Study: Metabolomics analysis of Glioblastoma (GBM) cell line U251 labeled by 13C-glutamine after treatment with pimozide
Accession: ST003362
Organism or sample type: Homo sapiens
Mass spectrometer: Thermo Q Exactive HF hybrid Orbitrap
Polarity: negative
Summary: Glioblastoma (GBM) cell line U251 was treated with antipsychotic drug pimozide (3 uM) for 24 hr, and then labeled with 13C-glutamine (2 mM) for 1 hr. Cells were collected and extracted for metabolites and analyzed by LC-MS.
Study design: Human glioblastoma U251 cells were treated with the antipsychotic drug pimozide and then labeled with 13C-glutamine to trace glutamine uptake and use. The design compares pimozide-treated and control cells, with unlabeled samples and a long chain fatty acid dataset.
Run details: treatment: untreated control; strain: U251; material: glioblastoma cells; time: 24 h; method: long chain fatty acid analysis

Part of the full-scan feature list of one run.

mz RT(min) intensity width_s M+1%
769.500 5.04 3.2e5 1 40
778.580 5.04 2.5e5 1 55
766.543 5.04 2.4e5 0 -
241.072 5.04 2.4e5 1 26
719.488 5.04 2.3e5 1 34
717.472 5.04 2.2e5 1 40
794.578 5.04 2.2e5 0 -
768.559 5.04 2.2e5 0 -
770.575 5.04 1.8e5 0 -
325.185 5.04 1.8e5 1 -
767.481 5.04 1.8e5 1 33
793.500 5.04 1.7e5 1 28
716.526 5.04 1.7e5 1 -
473.281 5.04 1.4e5 1 30
788.549 5.04 1.4e5 1 43
752.564 5.04 1.3e5 1 43
208.931 5.04 1.2e5 1 -
262.095 5.04 1.1e5 1 25
786.532 5.04 1.1e5 1 56
311.169 5.04 9.7e4 1 -
792.557 5.04 9.6e4 1 -
691.457 5.04 9.6e4 1 33
750.550 5.04 9.5e4 1 57
760.516 5.04 9.4e4 1 -
314.978 5.04 9.2e4 1 -
783.519 5.04 7.8e4 1 54
776.569 5.04 7.6e4 1 -
741.469 5.04 7.5e4 1 -
192.991 5.04 7.1e4 16 -
339.201 5.04 7.0e4 1 -
757.503 5.04 6.4e4 1 -
200.961 5.04 6.1e4 2 -
255.088 5.05 3.7e5 1 28
283.265 5.05 3.6e5 17 -
738.348 5.05 2.4e5 1 40
204.944 5.05 2.3e5 3 -
249.079 5.05 1.7e5 1 27
497.168 5.05 1.3e5 5 -
213.056 5.05 1.3e5 1 -
265.148 5.05 1.2e5 1 -
